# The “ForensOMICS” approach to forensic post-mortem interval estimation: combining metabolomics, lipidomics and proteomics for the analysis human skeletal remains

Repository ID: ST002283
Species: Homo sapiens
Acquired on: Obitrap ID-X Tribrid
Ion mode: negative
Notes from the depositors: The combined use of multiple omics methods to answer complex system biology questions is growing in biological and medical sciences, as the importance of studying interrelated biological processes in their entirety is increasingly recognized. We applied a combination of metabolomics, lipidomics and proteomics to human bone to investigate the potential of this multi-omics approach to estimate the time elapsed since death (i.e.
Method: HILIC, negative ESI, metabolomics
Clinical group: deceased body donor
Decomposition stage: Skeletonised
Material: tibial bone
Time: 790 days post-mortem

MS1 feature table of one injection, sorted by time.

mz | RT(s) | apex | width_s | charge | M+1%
1077.469 | 387 | 3.6e4 | 8 | 1 | 52
831.523 | 387 | 3.0e4 | 6 | - | -
625.259 | 387 | 2.8e4 | 10 | - | -
399.346 | 387 | 2.6e4 | 14 | - | -
747.323 | 387 | 2.4e4 | 5 | 3 | 171
822.510 | 387 | 2.3e4 | 5 | - | -
875.508 | 388 | 4.8e4 | 7 | 1 | 47
597.434 | 388 | 3.9e4 | 10 | 1 | 55
1079.836 | 388 | 3.4e4 | 6 | 1 | 65
583.213 | 388 | 2.9e4 | 13 | 1 | 40
935.511 | 388 | 2.5e4 | 6 | - | -
764.552 | 388 | 8.6e4 | 6 | - | -
874.512 | 388 | 4.9e4 | 7 | - | -
512.175 | 388 | 2.6e4 | 13 | - | -
886.546 | 388 | 2.5e4 | 6 | - | -
377.248 | 388 | 2.3e4 | 16 | - | -
1013.493 | 389 | 1.2e5 | 7 | - | -
1087.498 | 389 | 8.3e4 | 8 | - | -
1149.468 | 389 | 5.2e4 | 9 | 1 | 53
890.497 | 389 | 4.0e4 | 6 | - | -
833.546 | 389 | 3.7e4 | 7 | - | -
801.530 | 389 | 3.5e4 | 6 | - | -
404.289 | 389 | 3.5e4 | 12 | - | -
919.706 | 389 | 2.9e4 | 7 | - | -
1139.440 | 389 | 2.6e4 | 5 | - | -
1145.456 | 389 | 2.4e4 | 7 | - | -
607.475 | 389 | 4.1e4 | 9 | - | -
1021.516 | 389 | 2.6e4 | 8 | - | -
639.445 | 390 | 4.0e4 | 5 | - | -
1195.792 | 390 | 2.7e4 | 3 | 1 | 65
452.311 | 391 | 4.5e4 | 11 | - | -
616.513 | 391 | 3.8e4 | 6 | 1 | 51
664.477 | 391 | 3.2e4 | 6 | 1 | 48
661.399 | 391 | 3.1e4 | 13 | - | -
370.159 | 391 | 2.9e4 | 24 | - | -
849.546 | 392 | 4.0e4 | 6 | 1 | 54
760.555 | 392 | 8.4e4 | 5 | 1 | 38
727.498 | 392 | 4.7e4 | 4 | 1 | 33
842.568 | 394 | 3.8e4 | 8 | 1 | 46
585.486 | 395 | 4.4e4 | 6 | 1 | 43
909.552 | 395 | 3.9e4 | 6 | - | -
467.303 | 395 | 2.8e4 | 10 | - | -
841.565 | 396 | 6.9e4 | 9 | - | -
737.427 | 396 | 1.1e5 | 5 | 1 | 68
691.437 | 396 | 3.6e4 | 5 | - | -
640.441 | 397 | 8.9e4 | 5 | 1 | 42
613.422 | 397 | 8.8e4 | 5 | 1 | 36
724.606 | 397 | 3.3e4 | 8 | - | -
776.812 | 397 | 3.0e4 | 14 | - | -
743.526 | 397 | 2.9e4 | 6 | 1 | 55
741.598 | 397 | 2.7e4 | 9 | - | -
714.578 | 397 | 2.5e4 | 5 | - | -
458.878 | 398 | 4.4e4 | 12 | 1 | 32
776.952 | 399 | 3.4e4 | 9 | - | -
702.542 | 400 | 3.0e4 | 6 | - | -
809.942 | 400 | 3.0e4 | 5 | - | -
775.949 | 400 | 7.7e4 | 7 | 2 | 101
401.924 | 400 | 3.1e4 | 10 | - | -
846.413 | 400 | 2.6e4 | 22 | - | -
594.443 | 401 | 3.8e4 | 7 | - | -
469.911 | 401 | 2.4e4 | 16 | - | -
625.465 | 402 | 5.1e4 | 5 | - | -
611.502 | 402 | 4.5e4 | 6 | 1 | 45
688.489 | 402 | 4.1e4 | 6 | 1 | 53
526.866 | 402 | 4.0e4 | 18 | 1 | 40
367.356 | 402 | 3.1e4 | 6 | - | -
706.596 | 402 | 2.8e4 | 5 | - | -
814.719 | 402 | 2.4e4 | 7 | - | -
873.607 | 402 | 2.3e4 | 25 | - | -
593.440 | 403 | 1.0e5 | 7 | - | -
594.853 | 403 | 2.8e4 | 22 | - | -
762.941 | 403 | 5.1e4 | 6 | 2 | 95
441.279 | 403 | 3.4e4 | 35 | - | -
559.434 | 403 | 3.1e4 | 4 | - | -
697.572 | 403 | 2.4e4 | 8 | - | -
680.563 | 404 | 4.0e4 | 5 | - | -
802.366 | 404 | 2.4e4 | 12 | - | -
908.628 | 404 | 3.6e4 | 7 | 1 | 75
796.934 | 404 | 3.4e4 | 4 | - | -
763.944 | 404 | 2.9e4 | 5 | 2 | 77
583.882 | 404 | 2.4e4 | 13 | - | -
573.473 | 405 | 9.8e4 | 6 | 1 | 18
1053.927 | 405 | 6.0e4 | 4 | 1 | 55
588.397 | 405 | 5.0e4 | 5 | 1 | 40
567.454 | 405 | 4.6e4 | 5 | 1 | 48
620.453 | 405 | 2.6e4 | 5 | - | -
679.560 | 406 | 8.9e4 | 6 | - | -
725.602 | 406 | 8.4e4 | 7 | 1 | 45
517.298 | 406 | 8.2e4 | 35 | - | -
666.459 | 406 | 6.9e4 | 5 | 1 | 33
598.503 | 406 | 5.7e4 | 5 | 1 | 47
508.470 | 406 | 4.9e4 | 6 | 1 | 27
822.590 | 406 | 4.8e4 | 5 | 1 | 74
596.487 | 406 | 4.1e4 | 4 | - | -
673.391 | 406 | 3.6e4 | 10 | - | -
607.325 | 406 | 3.6e4 | 11 | - | -
685.340 | 406 | 2.8e4 | 36 | - | -
761.578 | 407 | 1.0e5 | 5 | 1 | 45
699.586 | 407 | 5.9e4 | 6 | - | -
700.582 | 407 | 4.9e4 | 6 | 1 | 55
